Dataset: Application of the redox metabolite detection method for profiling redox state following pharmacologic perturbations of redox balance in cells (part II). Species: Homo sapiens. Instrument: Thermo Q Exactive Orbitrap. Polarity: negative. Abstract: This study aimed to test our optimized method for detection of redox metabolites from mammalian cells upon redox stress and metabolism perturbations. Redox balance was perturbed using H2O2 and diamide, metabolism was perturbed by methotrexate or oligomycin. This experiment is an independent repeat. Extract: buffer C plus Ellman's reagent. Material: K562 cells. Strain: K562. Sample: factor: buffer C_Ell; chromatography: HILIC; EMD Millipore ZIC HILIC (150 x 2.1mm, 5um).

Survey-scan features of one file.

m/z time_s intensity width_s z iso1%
122.991 765 4.3e6 13 1 8
151.994 765 3.7e6 20 1 10
198.986 765 3.4e6 17 - -
110.991 765 2.0e6 17 - -
418.963 765 1.9e6 13 1 15
213.982 765 1.7e6 17 - -
219.969 765 1.3e6 24 - -
197.999 770 1.3e6 22 - -
128.035 774 1.4e6 46 - -
579.028 783 5.4e6 12 1 18
521.984 785 3.0e6 20 1 10
145.098 813 2.5e6 20 1 7
320.063 820 1.1e7 11 1 12
302.052 820 4.6e6 11 1 12
175.025 839 4.9e6 102 1 7
369.199 844 2.7e6 32 - -
521.328 847 4.9e6 19 1 21
173.105 848 6.1e7 22 1 6
131.083 848 1.2e7 22 - -
347.217 848 3.5e6 19 1 11
695.444 848 2.3e6 18 1 32
156.078 848 1.4e6 22 1 6
165.020 885 1.7e6 162 - -
410.961 938 3.3e6 21 1 15
166.957 1121 3.5e6 6 - -
140.978 1132 1.2e7 30 - -
312.914 1132 7.4e6 25 1 4
272.922 1132 1.9e6 23 - -
96.988 1132 1.7e6 30 - -
400.868 1134 5.5e7 21 - -
294.904 1134 5.4e7 23 1 4
334.897 1134 5.2e7 22 1 4
162.960 1134 3.8e7 28 - -
347.886 1134 1.6e7 20 1 4
367.883 1134 1.3e7 20 - -
612.799 1134 1.2e7 20 1 8
268.924 1134 1.0e7 22 1 3
824.729 1134 7.7e6 21 1 12
718.764 1134 3.3e6 21 - -
144.976 1134 2.6e6 34 - -
